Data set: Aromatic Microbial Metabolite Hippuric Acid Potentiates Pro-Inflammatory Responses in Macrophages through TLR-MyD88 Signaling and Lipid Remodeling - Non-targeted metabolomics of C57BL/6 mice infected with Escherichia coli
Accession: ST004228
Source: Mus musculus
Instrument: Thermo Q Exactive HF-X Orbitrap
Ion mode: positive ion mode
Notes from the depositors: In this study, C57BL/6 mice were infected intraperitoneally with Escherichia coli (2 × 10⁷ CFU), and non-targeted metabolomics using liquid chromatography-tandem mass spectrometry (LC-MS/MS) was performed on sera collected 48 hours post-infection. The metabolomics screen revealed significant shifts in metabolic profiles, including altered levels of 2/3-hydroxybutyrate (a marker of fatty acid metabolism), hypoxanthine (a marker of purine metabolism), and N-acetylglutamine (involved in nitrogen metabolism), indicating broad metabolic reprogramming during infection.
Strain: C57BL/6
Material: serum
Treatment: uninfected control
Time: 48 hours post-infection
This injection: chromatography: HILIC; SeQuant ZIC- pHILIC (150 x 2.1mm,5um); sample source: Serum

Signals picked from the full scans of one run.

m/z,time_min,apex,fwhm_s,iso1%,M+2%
217.1075,7.79,2.8e6,194,-,-
111.1481,7.79,1.4e6,13,-,-
219.1344,7.79,1.1e6,11,-,-
59.0726,7.79,5.3e5,13,-,-
64.1028,7.79,4.6e5,12,-,-
462.1473,7.79,4.5e5,53,-,-
160.1384,7.81,2.5e6,6,20,41
160.1167,7.81,7.8e5,12,-,-
60.0811,7.81,5.5e5,8,-,-
224.1287,7.83,4.6e6,70,-,-
247.0583,7.83,1.3e6,7,-,-
190.0504,7.83,6.1e5,63,-,-
363.1555,7.85,2.7e6,8,27,-
130.0678,7.85,1.6e6,4,-,-
182.0768,7.85,1.6e6,7,-,-
101.0600,7.85,1.5e6,11,-,-
393.1697,7.85,1.4e6,12,-,-
115.0869,7.85,7.1e5,29,-,-
182.1014,7.85,6.2e5,10,-,-
98.9845,7.85,4.4e5,21,-,-
420.2136,7.85,4.1e5,7,-,-
91.0545,7.86,6.2e6,14,7,-
121.0651,7.86,1.4e6,11,-,-
90.0917,7.86,1.1e6,24,-,-
150.0588,7.86,8.2e5,6,-,-
260.0589,7.86,6.0e5,12,-,-
109.0651,7.86,5.6e5,15,-,-
98.0780,7.86,5.5e5,11,-,-
223.1082,7.86,4.9e5,10,-,-
210.0801,7.86,4.4e5,20,-,-
101.0696,7.86,4.0e5,11,-,-
145.0999,7.88,5.4e6,8,-,-
174.0853,7.88,5.0e6,10,-,-
95.0494,7.88,3.3e6,12,-,-
144.0660,7.88,2.5e6,11,-,-
191.1055,7.88,2.4e6,11,-,-
118.0654,7.88,1.6e6,14,-,-
204.0637,7.88,1.2e6,9,-,-
276.1447,7.88,9.8e5,11,-,-
137.0601,7.88,7.3e5,11,-,-
215.0947,7.88,7.3e5,43,-,-
225.1321,7.88,7.3e5,48,-,-
373.1828,7.88,7.0e5,8,-,-
180.0694,7.88,6.2e5,9,-,-
214.1023,7.88,4.4e5,19,-,-
87.0443,7.88,4.4e5,25,-,-
127.1121,7.88,3.4e5,10,-,-
93.0702,7.88,3.3e5,11,-,-
194.1028,7.88,3.2e5,10,-,-
218.1110,7.88,3.2e5,47,-,-
188.1034,7.88,2.9e5,6,-,-
125.1077,7.88,2.6e5,21,-,-
148.0972,7.90,2.4e6,23,-,-
183.0789,7.90,1.0e6,11,-,-
127.0763,7.90,8.9e5,12,-,-
156.0748,7.90,8.5e5,12,-,-
143.1071,7.90,4.4e5,7,-,-
220.0820,7.90,4.2e5,10,-,-
191.1113,7.90,4.0e5,26,-,-
103.0545,7.90,3.9e5,15,-,-
144.0966,7.90,3.5e5,9,-,-
105.0680,7.90,3.1e5,21,-,-
144.1023,7.92,2.4e6,12,10,-
255.1344,7.92,1.1e6,10,-,-
173.0814,7.92,8.7e5,46,-,-
212.0844,7.92,3.5e5,7,-,-
225.0874,7.92,3.4e5,9,-,-
107.0859,7.92,2.7e5,19,-,-
153.1588,7.94,6.1e6,10,7,-
88.0760,7.94,5.0e6,49,4,-
188.0357,7.94,4.1e5,10,-,-
340.1258,7.94,3.7e5,7,-,-
102.0665,7.94,2.6e5,20,-,-
256.0820,7.96,3.4e6,10,15,-
124.0397,7.96,2.3e6,10,-,-
213.0954,7.96,1.1e6,51,-,-
149.0271,7.96,1.1e6,9,-,-
172.0675,7.96,6.7e5,9,-,-
192.0507,7.96,5.1e5,23,-,-
212.1051,7.96,4.3e5,15,-,-
196.1266,7.96,3.6e5,14,-,-
142.1172,7.96,3.3e5,18,-,-
229.1440,7.96,3.3e5,24,-,-
262.1290,7.98,3.6e6,9,10,-
181.0337,7.98,2.7e6,10,-,-
194.1181,7.98,1.8e6,71,-,-
134.0816,7.98,1.3e6,14,-,-
276.1196,7.98,5.0e5,10,-,-
387.0198,7.98,4.4e5,12,-,-
338.3423,7.98,4.0e5,29,-,-
95.0607,7.98,4.0e5,23,-,-
147.0769,7.98,3.6e5,20,-,-
111.0669,7.98,2.8e5,24,-,-
86.0967,7.98,2.8e5,25,-,-
249.1855,7.98,2.7e5,17,-,-
159.0517,8.00,1.4e6,10,-,-
219.0481,8.00,4.8e5,14,-,-
178.1079,8.00,2.8e5,14,-,-
400.9995,8.00,2.7e5,7,-,-
339.0778,8.00,2.6e5,7,-,-
282.1202,8.01,3.2e6,14,12,-
129.0662,8.01,2.6e6,10,7,-
162.1171,8.01,5.6e5,6,-,-
59.0607,8.03,3.1e6,36,-,-
361.1723,8.03,4.9e5,9,-,-
147.0656,8.03,2.8e5,8,-,-
212.0843,8.03,2.8e5,15,-,-
158.9866,8.03,2.6e5,15,-,-
141.1139,8.05,4.1e6,17,-,-
334.1403,8.05,2.7e6,9,19,-
127.0506,8.05,1.8e6,9,-,-
204.1236,8.05,1.4e6,7,-,-
183.0869,8.05,1.1e6,7,-,-
70.0654,8.05,9.3e5,6,-,-
250.0515,8.05,8.4e5,35,-,-
175.1031,8.05,6.7e5,6,-,-
81.0450,8.05,5.1e5,10,-,-
129.0550,8.05,4.6e5,15,-,-
309.0425,8.05,4.5e5,10,-,-
111.0444,8.05,4.2e5,14,-,-
150.0779,8.05,3.6e5,8,-,-
342.2029,8.05,3.2e5,17,-,-
103.0869,8.05,2.6e5,17,-,-
205.0689,8.07,5.3e6,10,9,-
180.0871,8.07,4.1e6,8,-,-
58.0655,8.07,1.3e6,11,-,-
100.0760,8.07,1.2e6,17,-,-
175.1039,8.07,6.8e5,5,-,-
200.1134,8.07,5.1e5,10,-,-
304.0871,8.07,3.8e5,10,-,-
190.1191,8.07,3.6e5,11,-,-
183.1020,8.07,2.8e5,26,-,-
201.1239,8.07,2.7e5,9,-,-
111.0556,8.09,5.2e5,43,-,-
59.0608,8.11,3.0e6,22,-,-
248.1134,8.11,1.7e6,10,9,-
212.0902,8.11,1.4e6,33,-,-
365.1748,8.11,7.1e5,9,-,-
158.0816,8.11,5.3e5,12,-,-
277.0900,8.11,3.0e5,10,-,-
129.1026,8.11,2.9e5,15,-,-
156.1024,8.11,2.8e5,16,-,-
276.1560,8.11,2.7e5,8,-,-
144.9826,8.13,4.0e6,35,4,41
151.0969,8.13,3.8e6,7,-,-
286.1403,8.13,2.4e6,10,14,-
315.1589,8.13,1.5e6,37,-,-
112.0761,8.13,1.4e6,11,-,-
197.0902,8.13,8.4e5,10,-,-
333.1696,8.13,3.9e5,10,-,-
98.0604,8.13,3.0e5,10,-,-
212.1016,8.15,1.3e6,57,-,-
284.1346,8.15,9.0e5,7,-,-
202.0691,8.15,6.7e5,15,-,-
213.1013,8.15,3.8e5,5,-,-
233.0638,8.15,3.8e5,14,-,-
423.1836,8.15,3.4e5,10,-,-
362.1450,8.15,2.7e5,6,-,-
234.0776,8.16,5.4e6,37,-,-
118.1230,8.16,1.1e6,16,-,-
332.0957,8.16,5.1e5,10,-,-
274.0928,8.16,4.9e5,12,-,-
292.1033,8.16,2.9e5,10,-,-
310.1138,8.18,8.8e5,9,18,-
163.0605,8.18,8.6e5,14,-,-
414.1411,8.18,3.3e5,9,-,-
236.0735,8.18,2.8e5,33,-,-
215.1397,8.18,2.6e5,17,-,-
132.0659,8.20,1.4e6,11,7,-
322.1073,8.20,1.0e6,10,-,-
176.1286,8.22,1.2e6,11,8,-
385.0042,8.32,3.3e5,18,-,-
152.1286,8.34,2.2e6,365,-,-
91.0545,8.34,1.2e6,24,-,-
380.0490,8.34,4.5e5,9,-,-
90.0553,8.35,6.7e6,10,3,-
151.0970,8.35,3.2e6,6,-,-
385.1296,8.35,8.6e5,9,17,-
176.0923,8.35,4.8e5,37,-,-
505.2263,8.35,4.1e5,9,-,-
89.1076,8.35,3.5e5,17,-,-
135.1020,8.37,6.6e6,11,-,-
302.0716,8.37,6.1e6,11,6,-
307.0269,8.37,1.6e6,12,-,-
204.1236,8.37,1.0e6,5,-,-
166.0868,8.37,7.2e5,25,-,-
122.0847,8.37,6.1e5,6,-,-
64.0161,8.37,5.9e5,20,-,-
306.0306,8.37,3.9e5,11,-,-
203.0580,8.37,3.1e5,8,-,-
303.0707,8.37,2.9e5,14,-,-
198.0916,8.37,2.5e5,18,-,-
252.1448,8.39,3.2e5,9,-,-
134.0816,8.41,6.2e6,6,-,-
85.0287,8.41,4.7e6,7,-,-
383.1167,8.41,3.1e6,12,13,-
244.0798,8.41,3.1e6,12,-,-
97.0288,8.41,2.1e6,7,-,-
301.0752,8.41,1.4e6,14,-,-
276.0751,8.41,8.7e5,13,-,-
